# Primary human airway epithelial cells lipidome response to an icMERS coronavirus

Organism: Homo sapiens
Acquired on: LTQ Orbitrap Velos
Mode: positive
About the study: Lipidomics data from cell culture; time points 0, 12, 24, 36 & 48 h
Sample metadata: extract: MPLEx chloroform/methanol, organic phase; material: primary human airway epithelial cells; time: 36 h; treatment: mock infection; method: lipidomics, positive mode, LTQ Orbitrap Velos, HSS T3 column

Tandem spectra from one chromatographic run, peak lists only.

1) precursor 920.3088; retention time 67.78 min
149.045, int 601
167.055, int 178
221.084, int 999
225.043, int 865
239.095, int 561
281.051, int 289
295.103, int 296
299.062, int 503
355.070, int 149
369.122, int 99

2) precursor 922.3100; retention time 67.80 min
149.045, int 313
167.055, int 110
221.084, int 473
222.084, int 100
225.043, int 420
239.094, int 267
281.051, int 114
295.102, int 108
299.062, int 198
552.607, int 999

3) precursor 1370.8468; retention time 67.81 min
353.357, int 611
547.514, int 636
575.586, int 492
786.689, int 579
878.707, int 510
1010.568, int 750
1253.083, int 566
1299.079, int 700
1313.239, int 663
1355.333, int 999

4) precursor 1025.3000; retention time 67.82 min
768.868, int 288
803.385, int 307
965.171, int 442
965.846, int 257
967.078, int 556
990.018, int 334
995.820, int 395
1007.020, int 750
1007.947, int 999
1016.146, int 370

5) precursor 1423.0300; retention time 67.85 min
573.621, int 178
575.654, int 489
821.661, int 338
822.564, int 253
847.506, int 936
848.682, int 743
849.671, int 999
850.635, int 419
877.641, int 178
1405.376, int 243

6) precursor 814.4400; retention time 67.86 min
184.073, int 999
392.368, int 297
517.467, int 231
519.486, int 236
545.522, int 309
573.573, int 396
629.681, int 608
795.936, int 372
796.906, int 481
797.815, int 779

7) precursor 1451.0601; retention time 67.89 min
575.713, int 363
602.663, int 295
603.697, int 275
847.626, int 279
848.594, int 313
849.650, int 999
850.599, int 658
875.700, int 627
876.620, int 930
877.649, int 550

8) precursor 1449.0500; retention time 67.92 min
845.800, int 268
847.666, int 389
850.616, int 282
855.605, int 753
871.562, int 238
873.654, int 999
874.685, int 535
875.698, int 321
876.672, int 376
900.796, int 224

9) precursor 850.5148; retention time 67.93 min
275.044, int 147
575.644, int 109
576.596, int 999
790.821, int 122
792.768, int 109
794.745, int 185
807.843, int 128
832.188, int 231
832.901, int 490
833.849, int 160

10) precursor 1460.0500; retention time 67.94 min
575.377, int 541
849.545, int 336
867.728, int 292
871.711, int 874
872.778, int 222
874.082, int 212
885.622, int 999
1386.159, int 204
1441.885, int 428
1445.436, int 200

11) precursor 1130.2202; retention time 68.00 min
501.535, int 33
552.769, int 871
553.846, int 33
577.734, int 65
578.777, int 999
1112.164, int 54

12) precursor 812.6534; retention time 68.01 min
184.066, int 999
208.025, int 76
391.264, int 102
543.512, int 307
544.569, int 544
557.758, int 89
726.675, int 87
754.761, int 82
795.897, int 759
796.891, int 332

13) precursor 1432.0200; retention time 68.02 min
578.597, int 374
829.023, int 211
845.815, int 449
852.439, int 606
853.581, int 999
854.601, int 589
855.652, int 352
871.672, int 192
1392.065, int 215
1414.442, int 594

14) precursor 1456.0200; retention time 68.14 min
578.670, int 323
604.646, int 300
605.633, int 315
851.610, int 779
852.601, int 910
853.633, int 594
877.705, int 575
878.652, int 990
879.615, int 999
880.632, int 347

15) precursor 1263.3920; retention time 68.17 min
605.670, int 446
660.417, int 205
661.645, int 48
978.606, int 34
979.522, int 72
1200.480, int 175
1201.498, int 999
1215.505, int 55
1246.138, int 103
1247.135, int 56

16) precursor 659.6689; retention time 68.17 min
95.086, int 827
97.101, int 503
109.101, int 999
111.117, int 343
113.060, int 543
123.117, int 945
137.132, int 600
151.148, int 513
155.107, int 347
659.678, int 887

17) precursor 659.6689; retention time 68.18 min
309.280, int 114
323.311, int 112
337.331, int 95
365.366, int 124
407.405, int 108
435.444, int 104
519.565, int 97
601.492, int 115
623.754, int 106
641.765, int 999

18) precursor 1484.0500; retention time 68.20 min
256.958, int 117
265.254, int 96
274.969, int 999
275.972, int 139
276.974, int 211
603.538, int 189
604.536, int 321
605.542, int 339
606.542, int 191
1269.533, int 119

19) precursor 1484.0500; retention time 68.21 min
603.648, int 142
604.673, int 288
605.672, int 386
606.761, int 213
877.811, int 194
878.664, int 538
879.724, int 999
880.738, int 878
881.750, int 277
1466.477, int 118

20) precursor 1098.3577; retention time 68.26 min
149.044, int 228
221.084, int 181
223.063, int 500
224.064, int 106
225.042, int 999
226.042, int 197
239.096, int 102
251.095, int 344
281.050, int 123
299.062, int 190

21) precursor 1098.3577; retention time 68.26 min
149.045, int 209
167.055, int 68
221.084, int 229
223.063, int 679
225.042, int 896
239.094, int 147
251.094, int 999
281.051, int 148
299.061, int 259
355.070, int 83

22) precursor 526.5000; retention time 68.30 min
268.300, int 23
269.304, int 25
296.331, int 19
297.335, int 28
507.569, int 23
511.472, int 6
526.498, int 999

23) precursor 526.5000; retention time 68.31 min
507.698, int 999
508.701, int 419

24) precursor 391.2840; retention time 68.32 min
113.109, int 365
149.002, int 905
167.045, int 194
261.086, int 229
278.332, int 32
279.192, int 999
373.346, int 87
374.234, int 34

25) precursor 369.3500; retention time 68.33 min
135.080, int 502
161.118, int 658
189.127, int 524
203.199, int 587
233.228, int 701
243.202, int 999
257.227, int 604
259.221, int 572
273.326, int 440
287.267, int 648

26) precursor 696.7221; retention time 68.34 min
311.283, int 148
426.473, int 432
427.440, int 59
578.712, int 79
579.702, int 161
661.840, int 113
662.877, int 58
677.873, int 212
678.788, int 999
679.710, int 262

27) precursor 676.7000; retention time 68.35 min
364.294, int 117
616.890, int 55
620.722, int 71
640.775, int 71
641.719, int 108
648.833, int 167
649.829, int 88
658.178, int 68
658.803, int 648
659.743, int 999

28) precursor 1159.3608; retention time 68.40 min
237.082, int 727
553.770, int 384
574.374, int 933
581.016, int 323
606.695, int 940
607.901, int 999
830.397, int 279
846.721, int 324
1141.138, int 670
1142.286, int 276

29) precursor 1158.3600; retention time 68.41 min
237.100, int 159
355.078, int 80
552.790, int 262
571.635, int 63
574.558, int 195
596.492, int 77
606.898, int 999
1126.344, int 64
1140.347, int 176
1141.330, int 86

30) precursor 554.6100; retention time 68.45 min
296.331, int 234
297.335, int 310
298.338, int 45
300.326, int 28
301.330, int 35
535.601, int 142
536.605, int 60
554.614, int 999

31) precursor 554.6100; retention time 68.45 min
535.865, int 999
536.865, int 58

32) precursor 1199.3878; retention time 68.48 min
574.696, int 264
598.609, int 897
599.619, int 336
624.469, int 307
639.666, int 543
861.969, int 296
1129.723, int 362
1170.772, int 368
1182.503, int 999
1183.391, int 406

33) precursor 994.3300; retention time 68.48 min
149.045, int 660
167.056, int 213
221.084, int 999
225.043, int 983
239.095, int 671
281.051, int 345
295.103, int 300
299.062, int 502
355.071, int 144
369.122, int 89

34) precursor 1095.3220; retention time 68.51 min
490.493, int 945
491.483, int 999
518.322, int 287
519.549, int 320
546.469, int 358
603.594, int 372
604.634, int 257
757.759, int 331
1078.111, int 644
1079.110, int 727

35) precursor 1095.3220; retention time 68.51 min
174.797, int 56
184.073, int 175
435.407, int 66
490.306, int 999
491.311, int 142
518.340, int 245
546.370, int 128
665.712, int 58
803.295, int 54
1081.117, int 56

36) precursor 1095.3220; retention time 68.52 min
490.389, int 999
491.450, int 219
507.446, int 168
518.452, int 408
546.508, int 246
603.694, int 341
1036.886, int 153
1077.165, int 431
1078.111, int 329
1079.073, int 127

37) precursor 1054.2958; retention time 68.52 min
149.045, int 660
221.084, int 707
225.043, int 469
239.094, int 362
281.051, int 535
285.010, int 357
299.062, int 801
355.070, int 999
359.028, int 623
415.036, int 318

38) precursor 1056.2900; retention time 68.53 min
149.045, int 895
221.084, int 760
225.043, int 594
239.095, int 509
281.051, int 543
285.009, int 447
299.061, int 776
355.070, int 999
356.070, int 352
359.029, int 595

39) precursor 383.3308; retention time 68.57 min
81.077, int 62
157.076, int 154
243.268, int 48
247.227, int 118
253.024, int 51
257.207, int 49
323.214, int 66
327.093, int 59
365.346, int 999
366.363, int 57

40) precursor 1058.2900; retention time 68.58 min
281.095, int 381
283.013, int 339
355.075, int 999
356.068, int 681
357.086, int 946
358.123, int 296
429.223, int 307
431.099, int 622
505.164, int 384
1041.319, int 354

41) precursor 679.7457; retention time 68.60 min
323.325, int 49
408.464, int 52
592.736, int 999
595.747, int 47
619.252, int 54
623.674, int 47
644.824, int 63
660.972, int 187
661.759, int 453
662.707, int 296

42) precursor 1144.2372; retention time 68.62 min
532.546, int 290
552.596, int 303
557.542, int 365
566.732, int 312
583.569, int 293
592.725, int 565
891.634, int 583
1084.087, int 291
1126.104, int 999
1127.048, int 316

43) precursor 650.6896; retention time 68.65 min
295.295, int 92
323.322, int 122
326.344, int 35
327.374, int 36
328.371, int 44
592.740, int 999
615.787, int 63
631.948, int 37
632.776, int 418
633.735, int 122

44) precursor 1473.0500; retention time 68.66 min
853.593, int 782
871.497, int 932
877.599, int 334
879.608, int 222
881.684, int 555
898.733, int 207
899.618, int 999
900.556, int 192
1455.010, int 183
1455.830, int 273

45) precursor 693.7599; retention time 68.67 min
273.221, int 121
552.450, int 70
592.723, int 279
633.767, int 206
635.734, int 90
647.932, int 90
658.740, int 94
674.866, int 127
675.779, int 999
676.881, int 560

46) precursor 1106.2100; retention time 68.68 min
296.331, int 236
297.334, int 164
535.600, int 58
536.602, int 33
552.607, int 493
553.610, int 999
554.614, int 464

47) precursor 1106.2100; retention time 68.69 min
552.780, int 538
553.725, int 999
554.709, int 517

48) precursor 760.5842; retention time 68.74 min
184.090, int 999
741.861, int 88
742.879, int 158
743.824, int 54

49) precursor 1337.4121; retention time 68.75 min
355.073, int 39
429.114, int 35
1053.430, int 32
1274.563, int 191
1275.470, int 999
1278.287, int 41
1288.945, int 54
1289.614, int 45
1320.392, int 32
1321.138, int 31

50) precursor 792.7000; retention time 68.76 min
520.545, int 200
521.529, int 593
522.547, int 916
523.514, int 999
547.570, int 207
549.569, int 202
550.558, int 202
551.543, int 259
774.776, int 141
775.798, int 338

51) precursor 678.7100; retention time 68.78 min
323.336, int 57
367.414, int 47
594.824, int 36
618.867, int 44
620.730, int 34
642.738, int 36
643.767, int 122
659.884, int 66
660.831, int 999
661.716, int 588

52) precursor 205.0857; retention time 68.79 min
95.122, int 67
117.135, int 136
149.077, int 999
160.103, int 57
163.149, int 411
164.052, int 175
169.211, int 90
177.051, int 55
187.223, int 649
188.233, int 266

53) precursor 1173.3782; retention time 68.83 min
251.126, int 272
552.628, int 134
566.753, int 473
572.784, int 146
608.809, int 429
622.841, int 432
921.793, int 228
1116.211, int 139
1156.248, int 999
1157.145, int 216

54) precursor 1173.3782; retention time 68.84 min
251.170, int 497
252.101, int 400
534.557, int 409
546.691, int 387
611.611, int 445
920.836, int 387
921.786, int 809
1027.262, int 357
1155.437, int 847
1156.119, int 999

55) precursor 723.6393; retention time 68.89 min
578.716, int 153
592.815, int 169
596.424, int 199
599.693, int 306
625.738, int 297
662.887, int 228
665.750, int 238
704.910, int 471
705.759, int 999
706.734, int 643

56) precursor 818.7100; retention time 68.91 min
546.560, int 264
547.556, int 585
548.563, int 711
549.547, int 999
575.587, int 181
576.585, int 162
577.593, int 221
633.671, int 157
783.797, int 146
801.831, int 534

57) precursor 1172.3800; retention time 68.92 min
251.090, int 223
281.065, int 292
369.193, int 236
566.750, int 201
585.678, int 364
611.536, int 256
919.836, int 409
920.753, int 301
1154.165, int 999
1155.246, int 518

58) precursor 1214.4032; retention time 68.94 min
610.577, int 247
612.570, int 220
613.448, int 313
653.727, int 137
654.640, int 360
876.935, int 188
1155.385, int 373
1157.380, int 186
1197.239, int 999
1198.182, int 541

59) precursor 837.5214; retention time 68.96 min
340.050, int 103
463.533, int 999
777.757, int 52
778.785, int 73
780.886, int 41
781.829, int 38
818.990, int 32
820.402, int 172

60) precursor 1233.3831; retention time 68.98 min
311.176, int 260
355.102, int 352
445.230, int 356
605.740, int 254
647.563, int 385
979.730, int 275
1174.711, int 332
1177.501, int 265
1202.792, int 284
1216.330, int 999

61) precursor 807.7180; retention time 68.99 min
497.558, int 303
535.739, int 156
747.680, int 240
748.738, int 439
749.808, int 186
751.774, int 314
772.909, int 170
789.183, int 201
789.912, int 999
790.961, int 338

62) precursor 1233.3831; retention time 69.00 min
281.086, int 694
312.252, int 648
355.151, int 999
356.172, int 887
608.383, int 612
904.407, int 602
1052.348, int 619
1058.187, int 520
1201.534, int 558
1215.175, int 771

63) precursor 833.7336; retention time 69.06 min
355.148, int 178
561.668, int 127
575.706, int 123
648.780, int 168
773.678, int 194
774.754, int 123
798.988, int 122
814.943, int 174
815.905, int 999
816.868, int 417

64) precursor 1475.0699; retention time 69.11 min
576.693, int 230
853.629, int 384
854.591, int 340
871.492, int 885
872.614, int 614
873.539, int 223
881.668, int 693
882.667, int 367
899.694, int 589
900.580, int 999

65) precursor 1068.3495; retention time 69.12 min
149.045, int 605
167.055, int 148
221.084, int 999
222.084, int 224
225.042, int 826
226.042, int 174
239.094, int 550
281.051, int 229
295.103, int 211
299.061, int 408

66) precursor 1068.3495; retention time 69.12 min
149.045, int 650
167.056, int 192
209.012, int 68
221.084, int 904
225.043, int 999
227.022, int 64
239.095, int 475
281.051, int 295
285.010, int 112
299.062, int 447

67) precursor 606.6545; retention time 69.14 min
284.318, int 999
284.970, int 66
341.263, int 40
588.782, int 136
589.754, int 35

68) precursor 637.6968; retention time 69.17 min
259.234, int 341
300.374, int 134
338.380, int 119
356.405, int 111
579.630, int 143
581.394, int 167
591.739, int 999
618.993, int 220
619.766, int 975
620.753, int 688

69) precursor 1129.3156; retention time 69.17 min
281.018, int 260
340.965, int 342
355.102, int 998
356.166, int 458
357.052, int 306
429.129, int 999
430.100, int 575
431.076, int 500
578.779, int 301
1113.339, int 528

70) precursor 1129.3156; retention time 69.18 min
281.102, int 235
282.151, int 210
341.102, int 519
355.178, int 881
356.219, int 490
429.157, int 999
430.157, int 542
503.265, int 185
504.212, int 273
1112.465, int 304

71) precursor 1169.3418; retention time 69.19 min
566.543, int 239
567.724, int 539
568.713, int 289
594.475, int 197
609.732, int 376
610.495, int 416
1076.259, int 242
1142.906, int 213
1152.233, int 999
1153.175, int 400

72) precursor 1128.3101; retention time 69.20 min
267.057, int 123
281.038, int 355
295.163, int 78
341.048, int 335
355.120, int 945
429.112, int 999
503.130, int 340
577.095, int 77
1110.119, int 92
1111.325, int 182

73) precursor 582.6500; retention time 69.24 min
296.546, int 70
297.527, int 81
324.593, int 76
325.564, int 105
353.624, int 57
563.979, int 999

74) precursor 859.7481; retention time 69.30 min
588.453, int 162
674.821, int 691
773.695, int 129
799.811, int 273
803.815, int 122
823.909, int 194
824.980, int 154
841.058, int 190
841.948, int 999
842.864, int 578

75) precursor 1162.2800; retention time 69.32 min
580.981, int 607
581.837, int 999
582.746, int 473

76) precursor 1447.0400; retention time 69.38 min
831.994, int 158
844.428, int 174
853.631, int 572
854.580, int 472
860.959, int 259
871.661, int 748
872.654, int 999
899.221, int 162
1428.376, int 241
1429.514, int 450

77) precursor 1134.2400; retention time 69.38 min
296.331, int 58
297.334, int 38
552.607, int 560
553.610, int 999
554.613, int 474
580.638, int 516
581.641, int 995
582.645, int 528

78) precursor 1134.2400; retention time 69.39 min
552.738, int 464
553.723, int 880
554.710, int 448
580.775, int 476
581.755, int 999
582.714, int 524

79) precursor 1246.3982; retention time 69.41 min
325.120, int 429
587.663, int 512
644.621, int 631
659.697, int 521
666.028, int 449
667.022, int 634
667.912, int 542
686.760, int 815
1229.172, int 616
1230.336, int 999

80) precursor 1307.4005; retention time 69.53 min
281.309, int 371
311.119, int 491
341.128, int 344
355.226, int 514
679.713, int 544
681.253, int 373
1053.228, int 354
1127.383, int 366
1264.524, int 473
1290.247, int 999

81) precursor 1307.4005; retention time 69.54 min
694.489, int 380
720.784, int 342
747.653, int 409
1052.504, int 616
1166.286, int 366
1250.487, int 375
1263.363, int 502
1275.592, int 363
1289.553, int 999
1290.342, int 574

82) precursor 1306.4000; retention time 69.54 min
311.080, int 658
459.408, int 541
693.626, int 571
720.813, int 686
745.708, int 567
977.430, int 515
1125.427, int 786
1245.446, int 517
1246.378, int 999
1288.579, int 576

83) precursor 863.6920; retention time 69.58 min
197.042, int 999
611.725, int 179
653.653, int 159
667.807, int 321
679.675, int 183
713.679, int 144
781.736, int 231
831.781, int 554
832.797, int 218
845.806, int 319

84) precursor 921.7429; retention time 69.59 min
580.720, int 101
598.589, int 130
599.587, int 251
600.594, int 384
601.631, int 161
602.619, int 307
624.662, int 178
626.603, int 158
903.884, int 254
904.865, int 999

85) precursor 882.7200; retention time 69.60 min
561.657, int 295
573.585, int 487
585.687, int 169
587.644, int 257
611.746, int 168
613.714, int 130
797.773, int 135
824.847, int 158
865.077, int 203
865.889, int 999

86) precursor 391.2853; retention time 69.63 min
71.086, int 135
113.092, int 363
149.017, int 999
167.007, int 202
261.142, int 181
279.129, int 973
373.336, int 106

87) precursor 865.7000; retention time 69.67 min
197.050, int 999
198.038, int 307
667.755, int 174
668.769, int 301
669.782, int 251
715.685, int 198
783.730, int 347
833.793, int 542
834.771, int 284
847.815, int 357

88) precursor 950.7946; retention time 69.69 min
493.500, int 65
509.357, int 48
580.730, int 999
581.709, int 596
603.669, int 71
791.868, int 44
865.774, int 97
916.015, int 46
933.130, int 121
933.939, int 83

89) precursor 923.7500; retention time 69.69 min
580.865, int 86
600.675, int 176
601.709, int 149
602.740, int 130
626.774, int 84
838.888, int 74
865.047, int 107
865.817, int 999
906.194, int 283
907.008, int 351

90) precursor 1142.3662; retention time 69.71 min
281.142, int 372
295.164, int 873
296.187, int 306
369.201, int 741
370.209, int 999
540.567, int 418
582.685, int 300
891.712, int 711
1086.179, int 369
1125.208, int 731

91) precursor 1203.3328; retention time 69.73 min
280.995, int 425
341.148, int 296
355.057, int 575
356.007, int 268
429.219, int 999
430.145, int 502
431.164, int 317
503.222, int 286
505.131, int 368
1187.399, int 274

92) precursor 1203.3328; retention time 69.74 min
281.031, int 387
282.022, int 156
341.007, int 291
342.075, int 184
355.146, int 545
356.150, int 184
429.127, int 999
430.107, int 490
503.184, int 478
504.125, int 375

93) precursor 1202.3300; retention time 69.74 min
267.019, int 94
281.028, int 338
325.117, int 111
341.048, int 344
355.077, int 705
429.148, int 999
503.142, int 484
622.835, int 137
1169.447, int 105
1185.468, int 103

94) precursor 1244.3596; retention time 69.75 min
570.429, int 276
580.958, int 999
581.967, int 474
616.655, int 680
641.620, int 390
665.027, int 549
666.073, int 580
684.778, int 332
1202.139, int 274
1227.273, int 262

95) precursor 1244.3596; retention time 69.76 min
580.770, int 363
616.618, int 359
641.028, int 408
641.829, int 328
659.676, int 328
663.781, int 233
664.852, int 999
683.697, int 719
1227.021, int 269
1228.077, int 261

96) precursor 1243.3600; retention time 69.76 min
606.998, int 453
616.749, int 644
638.104, int 999
640.703, int 910
656.624, int 650
657.596, int 462
683.651, int 467
904.887, int 540
1225.208, int 893
1226.420, int 667

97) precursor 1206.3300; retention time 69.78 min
282.072, int 505
340.968, int 592
355.039, int 545
356.066, int 497
357.113, int 768
429.067, int 877
430.218, int 731
431.102, int 999
505.252, int 589
1189.495, int 466

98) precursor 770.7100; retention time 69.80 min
495.541, int 165
496.522, int 530
497.535, int 527
523.587, int 259
524.579, int 832
525.521, int 999
526.183, int 37
552.581, int 108
553.585, int 158
629.601, int 33

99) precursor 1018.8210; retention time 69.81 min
957.915, int 143
959.029, int 274
968.043, int 140
982.725, int 125
983.565, int 125
984.187, int 119
987.155, int 126
1000.869, int 999
1002.057, int 184
1009.986, int 144

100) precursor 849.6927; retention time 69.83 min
543.531, int 112
545.562, int 61
567.528, int 604
569.540, int 214
571.557, int 223
575.609, int 110
593.535, int 250
595.581, int 669
597.586, int 999
621.593, int 110
